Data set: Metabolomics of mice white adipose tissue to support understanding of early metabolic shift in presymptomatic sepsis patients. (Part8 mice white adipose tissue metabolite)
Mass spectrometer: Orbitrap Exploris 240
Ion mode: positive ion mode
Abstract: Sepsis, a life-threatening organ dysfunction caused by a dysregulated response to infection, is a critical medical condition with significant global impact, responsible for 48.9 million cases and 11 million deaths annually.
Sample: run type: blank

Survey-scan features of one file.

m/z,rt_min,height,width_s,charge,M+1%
568.442,13.83,5.9e4,6,-,-
313.177,13.83,5.7e4,5,-,-
584.473,13.84,2.4e5,8,1,34
87.077,13.85,1.7e5,5,-,-
87.085,13.85,7.8e4,6,-,-
181.987,13.85,6.8e4,5,-,-
225.185,13.85,6.6e4,23,-,-
319.284,13.85,5.2e4,5,-,-
464.431,13.86,7.2e4,10,-,-
215.126,13.86,6.6e4,22,-,-
804.489,13.86,6.2e4,5,-,-
184.133,13.86,5.3e4,4,-,-
477.301,13.87,8.5e4,24,-,-
570.458,13.87,8.3e4,37,-,-
579.361,13.87,7.9e4,41,-,-
200.165,13.87,5.9e4,10,-,-
328.012,13.87,5.7e4,10,-,-
207.174,13.88,5.7e4,7,-,-
481.817,13.89,9.3e4,82,-,-
557.348,13.89,8.4e4,9,-,-
694.496,13.89,8.3e4,16,-,-
237.185,13.89,7.1e4,8,-,-
595.372,13.89,7.0e4,8,-,-
469.296,13.89,6.9e4,8,-,-
246.178,13.89,6.8e4,13,-,-
394.352,13.89,6.5e4,62,-,-
471.795,13.89,6.5e4,7,-,-
380.301,13.89,6.0e4,9,-,-
202.144,13.90,5.2e4,9,-,-
103.075,13.91,7.5e4,47,-,-
187.133,13.91,7.5e4,28,-,-
372.319,13.91,4.8e4,5,-,-
540.447,13.92,2.4e5,8,-,-
308.295,13.92,9.9e4,7,-,-
143.107,13.92,7.3e4,41,-,-
549.507,13.92,6.8e4,13,-,-
760.464,13.92,6.7e4,19,-,-
143.070,13.92,6.5e4,15,-,-
331.889,13.92,6.4e4,22,-,-
158.962,13.92,6.3e4,9,-,-
114.066,13.92,6.2e4,16,-,-
565.855,13.93,8.2e4,24,-,-
434.852,13.93,7.9e4,68,-,-
612.468,13.93,7.6e4,8,-,-
139.075,13.93,7.6e4,60,-,-
181.987,13.93,7.1e4,7,-,-
97.101,13.93,7.0e4,47,-,-
422.311,13.93,6.7e4,7,-,-
297.242,13.93,6.3e4,10,-,-
600.698,13.95,8.7e4,35,-,-
213.185,13.95,7.6e4,70,-,-
359.352,13.95,7.3e4,7,-,-
369.384,13.95,6.3e4,8,-,-
129.048,13.95,5.4e4,4,-,-
279.232,13.95,5.2e4,5,-,-
337.932,13.96,8.1e4,16,-,-
532.710,13.96,6.4e4,5,-,-
89.964,13.96,5.9e4,6,-,-
141.001,13.96,5.2e4,3,-,-
330.008,13.96,5.0e4,5,-,-
496.421,13.97,2.7e5,7,1,26
518.812,13.97,7.3e4,9,-,-
246.243,13.97,7.0e4,5,-,-
125.032,13.97,6.9e4,14,-,-
154.123,13.97,6.3e4,3,-,-
551.345,13.97,6.1e4,9,-,-
123.055,13.97,5.4e4,5,-,-
655.262,13.98,1.7e5,42,-,-
319.284,13.98,7.2e4,5,-,-
207.159,13.99,6.8e4,30,-,-
448.350,13.99,6.5e4,16,-,-
608.385,13.99,6.1e4,12,-,-
282.204,13.99,6.0e4,5,-,-
365.303,14.00,7.6e4,10,-,-
446.802,14.00,6.9e4,24,-,-
246.178,14.00,6.7e4,3,-,-
481.891,14.00,6.7e4,20,-,-
615.455,14.00,5.6e4,3,-,-
304.905,14.00,5.3e4,5,-,-
439.380,14.01,6.3e4,6,-,-
73.969,14.01,6.0e4,7,-,-
225.185,14.01,6.0e4,4,-,-
566.570,14.01,5.6e4,6,-,-
701.410,14.02,6.6e4,8,-,-
423.275,14.02,6.4e4,9,-,-
185.154,14.02,6.1e4,3,-,-
431.777,14.02,5.9e4,10,-,-
148.097,14.02,5.8e4,18,-,-
452.395,14.03,2.9e5,7,-,-
670.233,14.03,2.7e5,47,1,32
631.393,14.03,7.4e4,22,-,-
347.125,14.03,7.1e4,7,-,-
133.960,14.03,5.7e4,14,-,-
409.371,14.03,5.3e4,5,-,-
125.107,14.03,5.0e4,6,-,-
320.316,14.04,8.9e4,5,-,-
601.374,14.04,7.9e4,34,-,-
190.988,14.04,7.7e4,52,-,-
70.073,14.04,7.0e4,15,-,-
144.102,14.04,6.2e4,9,-,-
88.087,14.04,5.9e4,11,-,-
168.102,14.04,5.9e4,5,-,-
391.342,14.05,8.8e4,7,-,-
420.405,14.05,7.6e4,12,-,-
153.127,14.05,6.8e4,11,-,-
303.289,14.07,2.6e5,8,-,-
408.368,14.07,2.4e5,9,-,-
507.793,14.07,8.0e4,50,-,-
564.359,14.07,7.8e4,22,-,-
453.398,14.07,6.9e4,5,-,-
326.147,14.07,5.6e4,18,-,-
471.795,14.08,7.3e4,5,-,-
568.442,14.09,8.3e4,7,-,-
229.143,14.09,6.5e4,16,-,-
503.799,14.10,7.8e4,24,-,-
649.303,14.11,3.5e5,46,1,30
632.277,14.11,2.7e5,47,1,32
518.369,14.11,1.0e5,8,-,-
517.778,14.11,9.2e4,32,-,-
187.096,14.11,7.9e4,19,-,-
470.812,14.11,7.6e4,19,-,-
269.211,14.11,7.2e4,93,-,-
359.243,14.11,7.0e4,5,-,-
200.165,14.11,6.5e4,5,-,-
152.969,14.11,5.9e4,8,-,-
203.107,14.11,5.2e4,7,-,-
364.342,14.12,1.6e5,7,-,-
511.327,14.12,6.1e4,7,-,-
135.102,14.12,5.7e4,13,-,-
595.371,14.12,5.3e4,7,-,-
587.868,14.13,6.9e4,17,-,-
230.183,14.13,6.5e4,13,-,-
518.813,14.13,6.4e4,12,-,-
114.055,14.13,5.9e4,5,-,-
347.316,14.14,1.3e5,7,-,-
337.272,14.14,9.3e4,42,-,-
285.298,14.14,8.3e4,63,-,-
315.134,14.14,7.9e4,33,-,-
617.384,14.14,7.0e4,5,-,-
156.102,14.14,7.0e4,12,-,-
199.133,14.14,6.9e4,6,-,-
532.710,14.14,5.9e4,5,-,-
328.011,14.14,5.7e4,8,-,-
114.066,14.14,5.5e4,4,-,-
297.279,14.15,1.7e5,11,-,-
513.416,14.15,7.1e4,30,-,-
246.178,14.15,6.9e4,15,-,-
181.987,14.15,6.9e4,13,-,-
253.946,14.15,6.5e4,11,-,-
193.159,14.15,5.1e4,4,-,-
131.118,14.15,5.1e4,5,-,-
524.416,14.16,7.4e4,7,-,-
143.070,14.16,6.8e4,4,-,-
380.301,14.16,6.7e4,10,-,-
315.253,14.16,5.5e4,3,-,-
297.242,14.18,7.2e4,21,-,-
175.036,14.18,5.7e4,8,-,-
348.311,14.18,5.4e4,3,-,-
150.113,14.19,6.0e4,15,-,-
313.177,14.20,6.2e4,7,-,-
565.855,14.21,8.1e4,19,-,-
365.303,14.21,6.8e4,7,-,-
139.075,14.21,6.1e4,7,-,-
564.359,14.22,7.1e4,16,-,-
445.288,14.22,6.7e4,6,-,-
287.269,14.22,6.4e4,33,-,-
440.268,14.22,5.6e4,9,-,-
608.385,14.22,5.4e4,17,-,-
347.126,14.23,6.1e4,12,-,-
114.066,14.24,6.6e4,5,-,-
184.133,14.24,6.5e4,5,-,-
67.054,14.24,6.4e4,17,-,-
267.268,14.24,5.9e4,5,-,-
158.118,14.25,6.3e4,4,-,-
477.802,14.25,6.0e4,5,-,-
491.309,14.26,8.6e4,28,-,-
220.935,14.26,6.9e4,5,-,-
551.346,14.26,5.7e4,7,-,-
88.022,14.26,5.3e4,7,-,-
200.165,14.26,5.2e4,5,-,-
384.838,14.26,5.1e4,7,-,-
119.086,14.27,7.5e4,19,-,-
215.126,14.27,7.1e4,26,-,-
548.452,14.28,1.7e5,28,1,38
496.421,14.28,7.7e4,10,-,-
326.147,14.28,6.5e4,9,-,-
215.164,14.28,5.5e4,5,-,-
131.070,14.30,7.4e4,20,-,-
402.358,14.30,7.2e4,12,-,-
267.158,14.30,5.8e4,4,-,-
320.920,14.30,5.7e4,8,-,-
282.204,14.30,5.5e4,16,-,-
549.507,14.31,7.8e4,30,-,-
716.437,14.31,6.4e4,8,-,-
615.455,14.31,5.6e4,5,-,-
216.086,14.31,5.0e4,9,-,-
257.248,14.32,7.3e4,16,-,-
172.170,14.32,7.3e4,39,-,-
193.159,14.32,6.4e4,18,-,-
152.969,14.32,5.6e4,4,-,-
127.112,14.33,7.3e4,52,-,-
143.107,14.33,6.9e4,14,-,-
123.055,14.33,5.7e4,12,-,-
89.964,14.34,8.1e4,28,-,-
152.107,14.34,5.6e4,4,-,-
67.054,14.34,5.5e4,5,-,-
230.183,14.35,6.6e4,20,-,-
439.379,14.35,6.6e4,14,-,-
148.097,14.35,6.6e4,7,-,-
361.222,14.35,6.0e4,7,-,-
457.329,14.36,8.9e4,9,-,-
587.868,14.36,7.7e4,14,-,-
114.055,14.36,6.0e4,19,-,-
220.935,14.36,5.8e4,6,-,-
181.987,14.38,6.4e4,9,-,-
135.969,14.38,5.9e4,6,-,-
156.102,14.38,5.8e4,5,-,-
521.773,14.38,5.6e4,8,-,-
328.012,14.38,5.5e4,5,-,-
417.337,14.39,7.8e4,7,-,-
127.075,14.39,7.5e4,83,-,-
183.174,14.39,7.0e4,24,-,-
129.048,14.39,6.9e4,18,-,-
199.133,14.39,6.7e4,25,-,-
133.959,14.39,6.2e4,10,-,-
267.268,14.39,5.7e4,9,-,-
135.102,14.39,5.4e4,11,-,-
591.496,14.40,7.3e4,22,-,-
653.407,14.40,6.6e4,18,-,-
422.311,14.40,6.6e4,33,-,-
88.022,14.40,6.3e4,27,-,-
365.303,14.40,6.3e4,5,-,-
197.117,14.42,8.5e4,49,-,-
237.185,14.42,7.7e4,12,-,-
300.290,14.42,7.7e4,30,-,-
341.268,14.42,7.6e4,5,-,-
315.253,14.42,6.4e4,24,-,-
187.096,14.42,6.3e4,13,-,-
184.144,14.42,6.0e4,9,-,-
198.149,14.42,5.6e4,10,-,-
621.104,14.42,5.0e4,6,-,-
229.143,14.43,1.0e5,20,-,-
554.410,14.43,9.0e4,32,-,-
244.227,14.43,8.1e4,28,-,-
573.359,14.43,8.1e4,5,-,-
296.899,14.43,7.9e4,23,-,-
475.173,14.43,7.9e4,12,-,-
253.180,14.43,7.9e4,79,-,-
117.018,14.43,7.3e4,5,-,-
415.211,14.43,7.1e4,45,-,-
225.185,14.43,6.6e4,28,-,-
313.177,14.43,6.4e4,25,-,-
142.086,14.43,6.4e4,10,-,-
506.191,14.43,5.3e4,11,-,-
330.009,14.43,5.1e4,4,-,-
553.116,14.44,7.8e4,11,-,-
380.301,14.44,6.8e4,8,-,-
192.008,14.44,5.8e4,11,-,-
152.969,14.45,7.5e4,9,-,-
154.123,14.45,6.7e4,8,-,-
287.269,14.45,6.6e4,7,-,-
371.226,14.46,9.3e4,16,-,-
144.102,14.46,7.7e4,9,-,-
337.932,14.46,6.9e4,4,-,-
200.165,14.46,6.3e4,18,-,-
93.070,14.46,5.4e4,9,-,-
125.107,14.46,4.6e4,5,-,-
491.309,14.47,9.1e4,7,-,-
250.188,14.47,8.2e4,7,-,-
268.227,14.47,7.1e4,13,-,-
407.186,14.47,6.5e4,6,-,-
195.101,14.47,6.0e4,7,-,-
285.206,14.48,7.2e4,11,-,-
153.127,14.48,6.1e4,17,-,-
455.287,14.48,5.4e4,7,-,-
356.279,14.49,1.5e5,8,-,-
265.180,14.49,8.4e4,7,-,-
246.862,14.49,7.5e4,32,-,-
716.437,14.49,6.7e4,7,-,-
565.855,14.50,8.6e4,8,-,-
469.329,14.50,6.3e4,6,-,-
361.222,14.50,6.0e4,4,-,-
158.118,14.51,7.5e4,7,-,-
210.110,14.51,7.5e4,14,-,-
215.070,14.51,6.3e4,14,-,-
328.012,14.51,6.1e4,9,-,-
332.290,14.51,5.3e4,4,-,-
137.133,14.51,4.6e4,8,-,-
213.185,14.53,6.8e4,16,-,-
104.071,14.53,5.8e4,7,-,-
257.247,14.53,5.5e4,5,-,-
477.301,14.54,7.7e4,20,-,-
103.075,14.54,7.1e4,7,-,-
397.272,14.54,6.5e4,9,-,-
168.102,14.54,6.0e4,32,-,-
452.395,14.54,5.6e4,13,-,-
183.174,14.55,6.5e4,10,-,-
209.138,14.55,5.6e4,9,-,-
230.890,14.55,5.4e4,18,-,-
142.123,14.55,5.3e4,5,-,-
136.990,14.56,8.2e4,93,-,-
244.227,14.56,7.2e4,3,-,-
470.812,14.56,6.3e4,12,-,-
207.159,14.56,6.2e4,10,-,-
143.070,14.57,7.6e4,24,-,-
431.777,14.57,6.9e4,10,-,-
144.102,14.57,6.8e4,7,-,-
601.374,14.58,8.1e4,8,-,-
595.372,14.58,6.5e4,13,-,-
521.773,14.58,6.4e4,24,-,-
221.154,14.58,4.6e4,4,-,-
163.075,14.59,7.1e4,50,-,-
653.406,14.59,6.8e4,5,-,-
123.055,14.59,6.6e4,11,-,-
285.206,14.59,5.9e4,3,-,-
196.126,14.59,5.9e4,22,-,-
245.051,14.59,5.8e4,9,-,-
308.280,14.59,4.9e4,3,-,-
579.361,14.60,9.1e4,8,-,-
175.036,14.60,5.7e4,7,-,-
334.308,14.61,1.1e5,15,-,-
215.126,14.61,6.1e4,11,-,-
89.964,14.61,6.1e4,4,-,-
615.455,14.61,5.9e4,7,-,-
152.107,14.62,5.4e4,5,-,-
554.409,14.62,5.0e4,5,-,-
269.174,14.63,6.9e4,5,-,-
206.988,14.63,6.2e4,13,-,-
129.048,14.63,5.6e4,13,-,-
300.290,14.65,7.4e4,5,-,-
343.296,14.65,6.8e4,21,-,-
608.385,14.65,6.5e4,6,-,-
297.242,14.65,6.3e4,11,-,-
303.289,14.65,4.9e4,5,-,-
521.829,14.66,7.4e4,30,-,-
187.133,14.66,7.2e4,36,-,-
716.437,14.66,6.7e4,5,-,-
244.227,14.67,6.5e4,8,-,-
148.097,14.67,6.3e4,9,-,-
119.086,14.67,6.1e4,5,-,-
528.767,14.67,6.0e4,13,-,-
328.011,14.67,5.5e4,4,-,-
185.154,14.67,5.3e4,4,-,-
556.441,14.67,5.1e4,5,-,-
469.329,14.68,7.7e4,18,-,-
220.935,14.68,6.7e4,5,-,-
142.086,14.68,6.5e4,4,-,-
195.101,14.68,6.2e4,12,-,-
573.358,14.68,5.9e4,12,-,-
496.421,14.69,6.2e4,12,-,-
376.819,14.69,5.6e4,6,-,-
684.297,14.69,5.1e4,9,-,-
518.813,14.70,7.2e4,9,-,-
246.243,14.70,5.8e4,12,-,-
580.782,14.70,4.9e4,9,-,-
369.384,14.71,7.6e4,26,-,-
207.174,14.71,7.6e4,13,-,-
366.373,14.71,7.3e4,15,-,-
237.221,14.71,5.4e4,4,-,-
440.268,14.71,5.0e4,5,-,-
168.102,14.72,6.3e4,9,-,-
153.127,14.72,5.0e4,3,-,-
320.920,14.72,4.9e4,6,-,-
225.110,14.73,5.6e4,7,-,-
454.767,14.73,4.9e4,10,-,-
467.301,14.74,7.6e4,10,-,-
579.362,14.74,7.5e4,17,-,-
446.802,14.74,6.5e4,17,-,-
615.455,14.74,6.1e4,4,-,-
326.147,14.76,7.2e4,31,-,-
230.183,14.76,6.1e4,11,-,-
183.174,14.77,7.6e4,6,-,-
481.817,14.77,7.5e4,18,-,-
154.123,14.77,6.9e4,7,-,-
319.284,14.77,6.3e4,16,-,-
355.287,14.77,5.5e4,7,-,-
187.096,14.78,7.8e4,17,-,-
601.374,14.78,6.4e4,5,-,-
566.571,14.78,6.2e4,4,-,-
267.158,14.78,6.0e4,13,-,-
675.419,14.78,5.3e4,5,-,-
233.175,14.78,5.2e4,5,-,-
513.416,14.78,5.1e4,4,-,-
184.133,14.78,5.1e4,11,-,-
206.988,14.79,7.6e4,11,-,-
152.969,14.79,6.8e4,5,-,-
125.107,14.79,5.0e4,8,-,-
89.964,14.80,6.2e4,8,-,-
285.206,14.80,5.8e4,5,-,-
848.518,14.81,8.9e4,7,-,-
158.118,14.81,6.6e4,10,-,-
142.123,14.81,6.6e4,11,-,-
397.271,14.81,6.4e4,11,-,-
556.442,14.81,6.1e4,7,-,-
502.840,14.81,5.2e4,7,-,-
237.185,14.82,6.8e4,9,-,-
412.378,14.83,2.6e5,9,1,27
202.144,14.83,5.8e4,3,-,-
440.869,14.83,5.2e4,5,-,-
213.160,14.84,6.9e4,26,-,-
